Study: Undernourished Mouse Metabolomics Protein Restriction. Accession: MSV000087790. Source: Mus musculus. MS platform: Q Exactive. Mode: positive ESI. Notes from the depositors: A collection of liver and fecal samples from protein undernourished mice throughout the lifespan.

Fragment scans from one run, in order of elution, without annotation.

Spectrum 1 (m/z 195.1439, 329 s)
<mz_array>137.1001 121.1047 195.1439 89.0622 93.0725 107.0887 177.1325 109.1041 119.0890 149.1368 85.0673 135.1203 69.0717 67.0563 111.0836 79.0563 95.0516 163.0437 69.0353 95.0882</mz_array>
<intensity_array>999 751 450 437 324 244 233 210 183 173 169 146 141 141 123 105 98 83 82 79</intensity_array>

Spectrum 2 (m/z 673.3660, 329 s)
<mz_array>166.0911 148.0798 461.2039 180.1075 88.0783 124.0794 303.1785 273.1674 178.0912 168.1064 150.0958 320.1217 108.0837 291.1785 512.2538 115.0421 443.1922 146.0850 463.2177 293.1920 112.0424 87.0467 164.0751 137.0636 55.0198 337.1486 85.0311 138.0955</mz_array>
<intensity_array>999 687 591 460 424 292 284 281 243 242 238 234 219 209 198 184 182 176 168 125 120 108 108 106 105 90 87 85</intensity_array>

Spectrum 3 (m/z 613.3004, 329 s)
<mz_array>462.2801 126.0256 480.2910 498.3024 337.2621 209.1385 319.2510 516.3143 227.1494 199.1535 208.0695 107.0886 157.1056 81.0722 159.1217 119.0890 145.1055 105.0729 133.1050 213.1693 171.1220 183.1219 95.0883 185.1381 143.0896 227.1851 180.1069 147.1210</mz_array>
<intensity_array>999 814 597 460 409 243 242 198 182 152 151 143 143 132 130 125 119 113 112 108 104 104 102 97 93 90 78 74</intensity_array>

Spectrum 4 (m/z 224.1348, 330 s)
<mz_array>224.1345 93.0726 165.0595 121.0683 79.0565 91.0567 58.0670 60.0827 119.0528 95.0519 113.9670 77.0407 200.9784 159.9733 105.0478 103.0571 155.9792 141.9634</mz_array>
<intensity_array>999 710 410 235 235 209 164 93 74 47 47 40 32 28 28 27 25 25</intensity_array>

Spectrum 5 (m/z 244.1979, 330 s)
<mz_array>226.1865 180.1797 83.0879 81.0722 95.0883 163.1529 55.0561 69.0719 97.1041 107.0887 121.1046 57.0718 93.0725 67.0563 79.0566 97.0676 198.1908 111.0835 181.1638 100.0785</mz_array>
<intensity_array>999 208 171 153 151 125 118 109 97 96 83 72 72 64 63 55 38 37 31 30</intensity_array>

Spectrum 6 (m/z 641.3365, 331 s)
<mz_array>112.0426 166.0911 180.1071 150.0957 641.3372 430.2102 305.1223 432.2250 124.0793 148.0800 108.0838 308.1215 303.1786 84.0468 275.1830 287.1108 162.0957 106.0681 412.1982 273.1672 126.0951 56.0513 83.0879 498.2354 216.1079 414.2107 210.1182 398.2177</mz_array>
<intensity_array>999 801 746 599 585 555 531 513 491 467 447 270 254 247 222 211 186 183 182 180 176 171 169 143 142 138 137 137</intensity_array>

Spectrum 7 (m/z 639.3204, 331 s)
<mz_array>166.0911 430.2098 305.1223 148.0799 112.0427 124.0794 412.1976 106.0681 639.3205 273.1674 84.0468 287.1111 210.1180 287.1469 231.1566 259.1144 261.1299 164.0761 288.1196 621.3143 291.1774 56.0513 484.2209 138.0955 231.1195 107.0759 213.1085 201.1072</mz_array>
<intensity_array>999 696 648 575 443 273 222 194 189 184 184 176 151 108 84 82 74 73 68 61 59 59 57 55 53 53 51 48</intensity_array>

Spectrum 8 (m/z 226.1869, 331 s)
<mz_array>226.1865 117.9831 180.1797 116.9753 161.9744 83.0880 55.0561 69.0719 95.0883 114.9596 81.0722 163.1529 107.0887 121.1046 93.0725 181.1638 57.0718 79.0564 143.9631 97.1040 67.0562 115.9674 173.1377 124.1158 97.0678 140.9997 111.0838 71.0878</mz_array>
<intensity_array>999 639 470 446 399 380 246 231 227 226 201 197 180 177 170 124 118 118 114 109 108 106 97 90 87 82 78 75</intensity_array>

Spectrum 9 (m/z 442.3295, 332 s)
<mz_array>371.2683 389.2788 93.0727 159.1214 145.1056 105.0728 95.0884 119.0891 171.1215 107.0886 353.2566 147.1213 213.1701 133.1052 131.0895 157.1064 173.1375 199.1548 81.0722 197.1380 79.0565 109.1045 275.1738 239.1873 261.1557 185.1377 155.0748 59.0511</mz_array>
<intensity_array>999 489 131 117 115 114 109 108 105 100 97 96 93 90 80 78 73 68 67 66 65 63 56 54 51 48 47 42</intensity_array>

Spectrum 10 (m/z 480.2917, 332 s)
<mz_array>126.0257 462.2805 337.2614 319.2513 147.1210 480.2921 145.1053 95.0880 159.1218 81.0723 209.1383 107.0888 91.0571 105.0728 199.1541 119.0889 121.1045 213.1702 109.1044 157.1053 93.0724 133.1055 171.1214 208.0694 143.0899 67.0562 117.0729 183.1219</mz_array>
<intensity_array>999 572 307 141 138 126 125 125 110 107 99 97 94 92 79 77 75 70 70 69 66 66 66 66 63 61 60 60</intensity_array>

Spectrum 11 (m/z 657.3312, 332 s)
<mz_array>180.1070 303.1791 308.1219 124.0791 414.2144 532.2437 216.1083 162.0959 262.1159 290.1106 120.0841 472.2188 138.0952 244.1041 514.2321 396.0616</mz_array>
<intensity_array>999 500 177 153 140 121 117 107 76 75 70 67 65 47 45 32</intensity_array>

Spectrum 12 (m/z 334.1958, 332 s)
<mz_array>97.0676 113.0630 101.0626 69.0719 95.0883 131.0741 123.0841 55.0561 79.0565 109.0680 57.0353 59.0511 111.0837 115.0788 149.0639 81.0722 99.0470 334.1945 111.0474 85.0671 171.1068 67.0562 71.0512 73.0669 169.0909 93.0726 91.0568 85.0309</mz_array>
<intensity_array>999 539 501 325 300 219 211 209 208 196 185 184 183 182 180 178 175 140 133 120 117 116 109 107 90 87 81 78</intensity_array>

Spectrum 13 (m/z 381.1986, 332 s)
<mz_array>169.1094 126.0256 336.1396 381.1995 211.1212 168.0373 85.1035 95.0882 57.0717 81.0722 85.0130 99.0291 183.1255 67.0562 304.1656 108.0146 79.0564 252.0422 113.0446 91.0567 109.1043 93.0727</mz_array>
<intensity_array>999 712 498 131 124 124 123 114 97 81 78 75 65 63 61 57 46 45 43 40 35 31</intensity_array>

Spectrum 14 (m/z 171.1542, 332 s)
<mz_array>171.1540 72.0465 89.0735 83.0879 55.0561 111.0836 130.9703 148.9816 125.0998 89.9425 93.0729 144.0960 107.0883 156.1736</mz_array>
<intensity_array>999 942 853 283 195 81 57 54 51 40 35 34 32 32</intensity_array>

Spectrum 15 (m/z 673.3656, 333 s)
<mz_array>166.0910 88.0782 148.0799 180.1074 168.1064 108.0838 150.0958 124.0794 178.0911 291.1792 273.1678 461.2036 293.1945 463.2195 303.1789 146.0855 115.0424 320.1206 70.0672 275.1823 106.0681 211.1505 112.0427 338.1339 288.0953 162.0960 319.1378 152.0746</mz_array>
<intensity_array>999 618 588 463 459 454 368 340 327 311 261 248 227 203 198 196 165 160 134 131 119 119 112 104 103 96 96 94</intensity_array>

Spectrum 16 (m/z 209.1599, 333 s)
<mz_array>209.1595 57.0718 153.0955 125.0998 69.0717 107.0886 68.9991 135.0838 93.0726 55.0561 121.1051 83.0517 141.0722 91.0573 83.0874</mz_array>
<intensity_array>999 180 109 39 24 24 23 19 18 15 15 14 13 13 12</intensity_array>

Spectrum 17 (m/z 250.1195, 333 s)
<mz_array>182.0547 250.1189 69.0719 134.0499 194.0548 165.0275 152.0613</mz_array>
<intensity_array>999 636 284 190 118 91 32</intensity_array>

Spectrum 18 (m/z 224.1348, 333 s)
<mz_array>224.1345 93.0726 165.0594 79.0565 121.0682 91.0568 58.0670 60.0827 119.0524 95.0519 159.9736 105.0478 113.9671 141.9628 155.9795 77.0408 103.0570</mz_array>
<intensity_array>999 743 413 235 210 208 145 83 73 47 39 34 33 31 28 26 24</intensity_array>

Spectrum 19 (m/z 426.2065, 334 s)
<mz_array>165.0957 301.1882 426.2054 203.1125 126.0255 283.1768 137.1003 149.1002 177.0959 93.0726 109.1042 208.0694 81.0723 189.0960 55.0560 95.0881 205.1279 97.1039 119.0891 273.1924 91.0567 229.1286 125.0996 190.1034 74.1027 67.0563</mz_array>
<intensity_array>999 306 299 257 128 125 107 92 87 83 79 78 70 67 60 60 57 45 44 40 38 35 34 31 30 30</intensity_array>

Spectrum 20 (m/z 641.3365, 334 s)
<mz_array>180.1070 303.1794 112.0425 124.0796 308.1217 162.0962 108.0841 166.0911 432.2241 150.0955 398.2189 641.3332 216.1079 430.2104 84.0467 305.1214 148.0801 516.2460 280.1263 498.2320 138.0955 206.0876 262.1147 56.0513 208.1027 126.0949 275.1826 210.1181</mz_array>
<intensity_array>999 358 325 315 273 235 221 209 202 194 187 160 148 138 133 126 121 118 88 84 80 77 73 66 66 66 64 63</intensity_array>

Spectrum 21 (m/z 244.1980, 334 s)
<mz_array>226.1864 180.1798 81.0722 83.0879 95.0882 55.0560 163.1526 107.0887 97.1041 69.0719 121.1048 79.0564 93.0729 57.0717 67.0562 97.0676 198.1911 111.0837 71.0875 131.0889 181.1636 173.1377</mz_array>
<intensity_array>999 191 176 162 141 116 115 114 99 94 77 62 62 62 49 49 40 40 37 37 37 31</intensity_array>

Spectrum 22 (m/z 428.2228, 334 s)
<mz_array>165.0958 276.1342 137.1001 109.1044 428.2196 123.1203 126.0256</mz_array>
<intensity_array>999 106 104 39 39 36 35</intensity_array>

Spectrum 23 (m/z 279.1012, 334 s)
<mz_array>279.1008 149.0277 219.0630 201.0520 124.0905 204.0496 91.0567 108.0474 156.0154 105.0729 92.0521 173.0558 117.0734 233.1381 57.0716 121.0327 191.0912 106.0760 132.0518 84.0832 95.0883 79.0650</mz_array>
<intensity_array>999 480 332 211 94 82 69 60 52 49 48 41 35 33 25 24 21 20 19 18 18 17</intensity_array>

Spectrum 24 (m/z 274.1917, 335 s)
<mz_array>137.1365 81.0722 95.0883 161.1372 179.1480 257.1649 67.0563 69.0719 119.0892 135.1208 55.0561 133.1052 105.0731 93.0725 71.0512 169.1092 79.0567 229.1311 83.0880 107.0886 91.0567 109.1045 121.1048 123.0842 197.1596 61.0125 57.0717 97.1040</mz_array>
<intensity_array>999 925 767 490 444 411 390 248 223 201 188 142 137 133 126 120 118 118 113 104 97 88 86 83 83 69 67 62</intensity_array>

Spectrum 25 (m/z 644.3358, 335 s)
<mz_array>162.0959 180.1071 206.0870 644.3387 148.0797 519.2513 120.0844 166.0909 83.0878 181.1109 138.0951 112.0426 124.0794 150.0955 126.0951 501.2374 132.0844 303.1794 304.1821 626.3317 134.1002 136.1164 86.8824 55.0560 447.2095 606.4300 163.0998 108.0837</mz_array>
<intensity_array>999 995 559 273 269 241 107 94 85 74 70 67 66 66 60 59 59 53 49 48 46 43 43 42 42 37 37 34</intensity_array>

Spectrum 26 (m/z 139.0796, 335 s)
<mz_array>139.0795 97.0675 116.9753 57.9367 95.0885 121.1049 56.9440 53.9983</mz_array>
<intensity_array>999 167 140 39 34 32 24 18</intensity_array>

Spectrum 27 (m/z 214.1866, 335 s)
<mz_array>95.0882 81.0722 67.0562 161.1371 69.0719 109.1043 179.1481 83.0879 55.0561 85.0673 119.0889 97.0674 93.0724 197.1595 214.1863 133.1050 137.1363 79.0564 105.0729 71.0512 135.1205 121.1047 91.0569 57.0716 99.0831 97.1040</mz_array>
<intensity_array>999 484 341 304 215 185 185 156 154 122 91 88 87 83 80 72 66 64 63 62 51 51 46 39 36 33</intensity_array>

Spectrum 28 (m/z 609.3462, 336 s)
<mz_array>166.0910 148.0799 168.1068 293.1940 291.1787 108.0839 150.0959 106.0682 275.1829 126.0951 167.0945 83.0879 273.1676 591.3344 292.1814 149.0837 180.1070</mz_array>
<intensity_array>999 519 433 334 311 279 247 70 64 56 54 50 43 35 34 33 32</intensity_array>

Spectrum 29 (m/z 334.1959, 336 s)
<mz_array>97.0676 113.0630 101.0626 69.0719 149.0639 95.0882 115.0784 79.0564 57.0354 55.0560 123.0841 81.0722 109.0677 67.0561 59.0511 73.0668 111.0473 334.1945 99.0468 171.1065 111.0835 167.0752 131.0740 93.0724 71.0513 141.0948 91.0569 125.0632</mz_array>
<intensity_array>999 555 512 310 245 235 232 197 190 177 169 165 163 160 154 150 138 135 132 128 115 105 90 88 85 77 72 71</intensity_array>

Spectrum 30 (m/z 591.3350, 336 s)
<mz_array>343.1747 591.3341 164.0752 136.0796 466.2472 211.1285 180.1075 225.1449 283.1518 467.2549</mz_array>
<intensity_array>999 413 208 173 81 73 60 48 44 43</intensity_array>

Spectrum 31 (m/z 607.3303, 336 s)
<mz_array>166.0910 148.0798 291.1785 106.0681 273.1677 180.1078 124.0791</mz_array>
<intensity_array>999 431 412 82 51 47 33</intensity_array>

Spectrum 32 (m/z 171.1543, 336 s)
<mz_array>72.0464 171.1541 89.0735 83.0878 55.0560 148.9815 111.0838 89.9426 100.1147 125.0996 126.8692 139.9149</mz_array>
<intensity_array>999 864 717 322 235 80 78 61 50 49 33 33</intensity_array>

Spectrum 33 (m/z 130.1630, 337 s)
<mz_array>130.1628 88.1146 87.0066 74.0258 74.0985 57.0718 78.0011 113.9670 84.0833 84.0468 86.0987 88.0781</mz_array>
<intensity_array>999 528 112 107 107 92 42 39 30 20 16 16</intensity_array>

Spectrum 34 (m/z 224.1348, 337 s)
<mz_array>224.1344 93.0725 165.0594 79.0564 121.0683 91.0568 58.0670 60.0828 119.0528 113.9669 95.0519 105.0476 200.9782 103.0571 159.9739 155.9791 141.9632 77.0407 53.0405</mz_array>
<intensity_array>999 754 397 254 218 193 154 102 73 70 53 42 40 40 38 35 32 31 23</intensity_array>

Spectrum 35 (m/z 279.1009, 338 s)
<mz_array>279.1010 149.0277 219.0631 201.0524 204.0505 124.0903 108.0476 173.0561 117.0735 156.0164 91.0569 92.0522 105.0728 129.0733 233.1385 192.0946 57.0716 223.1969 172.9617 205.0919 92.0600</mz_array>
<intensity_array>999 412 400 282 99 84 64 50 42 42 38 37 33 26 23 22 22 22 21 20 18</intensity_array>

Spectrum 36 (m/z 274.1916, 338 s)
<mz_array>137.1365 81.0722 95.0883 179.1484 161.1370 67.0563 257.1642 119.0892 135.1207 55.0560 69.0720 105.0729 93.0724 83.0878 71.0512 109.1045 197.1593 133.1051 107.0886 91.0567 113.0632 79.0565 121.1048 123.0842 137.1003 97.0673 83.0515 57.0353</mz_array>
<intensity_array>999 845 771 456 430 380 346 207 179 171 142 131 125 121 121 108 106 91 90 80 78 77 74 73 68 54 44 42</intensity_array>

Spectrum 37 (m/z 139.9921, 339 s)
<mz_array>116.9753 57.9367 58.0671 70.0675 97.0677 80.0759 53.0525 80.9475 74.9336 52.9028</mz_array>
<intensity_array>999 222 156 71 70 69 63 59 58 52</intensity_array>

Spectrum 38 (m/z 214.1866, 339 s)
<mz_array>95.0882 81.0722 67.0562 161.1371 109.1044 69.0720 179.1481 83.0879 55.0561 85.0672 97.0675 214.1862 197.1593 119.0890 93.0726 137.1364 79.0565 133.1052 135.1209 105.0730 91.0569 97.1041 71.0512 99.0830 121.1045</mz_array>
<intensity_array>999 515 330 325 212 212 212 164 154 122 113 104 99 95 80 68 65 64 62 61 54 52 47 38 36</intensity_array>

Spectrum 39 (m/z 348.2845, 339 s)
<mz_array>173.1224 67.0562 109.1044 81.0723 277.2239 155.1113 295.2354 55.0561 195.1431 93.0726 79.0566 83.0879 97.1039 95.0881 189.1176 149.1368 213.1552 107.0886 151.1170 69.0719 133.1052 99.0469 57.0354 97.0674 119.0892 121.1044 109.0678 125.0999</mz_array>
<intensity_array>999 654 510 403 378 344 263 254 245 233 198 192 142 137 131 130 127 119 118 114 110 106 101 99 97 89 84 83</intensity_array>

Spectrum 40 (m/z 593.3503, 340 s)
<mz_array>344.1824 593.3488 343.1754 285.1684 468.2629 211.1295 271.1508 212.1364 136.0797 164.0754 225.1446 469.2717 180.1065 270.1436 283.1513 345.1830 121.0922 269.1362 120.0842 83.0878</mz_array>
<intensity_array>999 863 597 340 174 161 120 110 109 106 104 88 73 55 50 43 41 40 38 35</intensity_array>

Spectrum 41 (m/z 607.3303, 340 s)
<mz_array>166.0910 148.0799 291.1786 106.0684 180.1064 273.1678 359.1707</mz_array>
<intensity_array>999 437 376 73 58 50 47</intensity_array>

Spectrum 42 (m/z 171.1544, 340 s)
<mz_array>72.0465 171.1541 89.0734 83.0879 55.0560 148.9809 100.1147 125.0998 89.9423 93.0725</mz_array>
<intensity_array>999 918 821 252 202 60 58 54 48 40</intensity_array>

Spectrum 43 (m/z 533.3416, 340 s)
<mz_array>462.2802 126.0256 480.2912 337.2614 498.3022 209.1383 159.1215 319.2506 119.0891 227.1496 105.0729 145.1053 208.0695 81.0723 95.0882 213.1702 107.0886 157.1059 199.1537 147.1208 133.1051 171.1217 185.1379 93.0725 211.1538 161.1373 173.1374 131.0894</mz_array>
<intensity_array>999 938 785 311 206 186 173 153 130 128 114 114 112 112 111 111 106 104 103 96 92 83 82 77 76 75 74 70</intensity_array>

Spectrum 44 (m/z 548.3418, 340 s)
<mz_array>415.3317 397.3211 468.3816 109.1043 145.1053 379.3127 81.0722 157.1056 105.0730 159.1212 107.0883 119.0893 185.1372 169.1059 131.0890 197.1383 173.1379 253.2018 95.0888 93.0723 183.1224 225.1698 67.0563 143.0897 451.3523 171.1208 147.1210 121.1048</mz_array>
<intensity_array>999 807 798 261 238 222 195 180 151 133 132 114 105 103 93 92 92 91 86 86 82 79 75 74 74 74 71 69</intensity_array>

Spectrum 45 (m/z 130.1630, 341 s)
<mz_array>130.1628 88.1146 87.0065 74.0984 74.0257 57.0717 84.0831 78.0009 113.9668 86.0986 84.0466 85.0670</mz_array>
<intensity_array>999 531 172 131 94 81 47 41 28 18 17 17</intensity_array>

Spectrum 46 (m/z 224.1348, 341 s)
<mz_array>224.1345 93.0726 165.0594 79.0565 121.0682 91.0568 58.0670 60.0826 119.0528 113.9669 95.0518 141.9627 159.9736 105.0478 155.9788 77.0406 103.0572 200.9786</mz_array>
<intensity_array>999 736 431 251 251 211 159 88 82 67 52 40 40 39 36 30 29 29</intensity_array>

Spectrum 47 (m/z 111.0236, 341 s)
<mz_array>88.0068 97.0123 93.0724 70.0672 55.0561 106.0175</mz_array>
<intensity_array>999 427 68 61 58 31</intensity_array>

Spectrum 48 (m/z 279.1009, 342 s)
<mz_array>279.1010 149.0277 219.0630 201.0520 204.0504 124.0906 108.0476 91.0570 92.0520 117.0732 173.0564 105.0731 156.0155 57.0718 233.1395 121.0320 192.7910</mz_array>
<intensity_array>999 465 375 237 99 94 68 63 49 44 42 41 33 25 22 21 18</intensity_array>

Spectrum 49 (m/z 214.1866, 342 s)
<mz_array>95.0882 81.0722 67.0563 161.1369 179.1484 109.1042 69.0719 83.0879 55.0560 197.1591 133.1049 97.0675 93.0725 85.0672 119.0889 214.1868 137.1364 135.1206 99.0832 79.0564 123.0834 97.1038 121.1043 105.0730 149.9446 71.0512 111.0836 149.1365</mz_array>
<intensity_array>999 452 309 256 212 190 178 166 135 94 92 88 83 83 81 77 76 55 53 45 41 37 35 33 31 30 30 30</intensity_array>

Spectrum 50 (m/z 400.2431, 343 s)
<mz_array>168.1067 108.0838 107.0522 275.1548 274.1514 169.1102 150.0959 293.1932 400.2422 294.1965 109.0873 83.0879 108.0558 55.0560 126.0950 215.1320 214.1291 151.0992 276.1853 275.1815 180.1070 56.0593 381.2295 60.0875</mz_array>
<intensity_array>999 870 736 469 466 418 347 344 331 257 216 215 147 128 127 110 107 100 87 84 67 62 60 46</intensity_array>

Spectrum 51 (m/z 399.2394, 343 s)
<mz_array>168.1068 108.0839 107.0523 274.1513 293.1943 399.2387 150.0957 214.1287 275.1829 83.0878 55.0561 126.0953 273.1389 180.1070 256.1403 272.1358 339.2172 79.0565 166.0910 167.0991 381.2289 233.1717</mz_array>
<intensity_array>999 759 668 609 423 350 272 191 169 166 117 108 94 55 52 48 47 44 43 40 36 35</intensity_array>
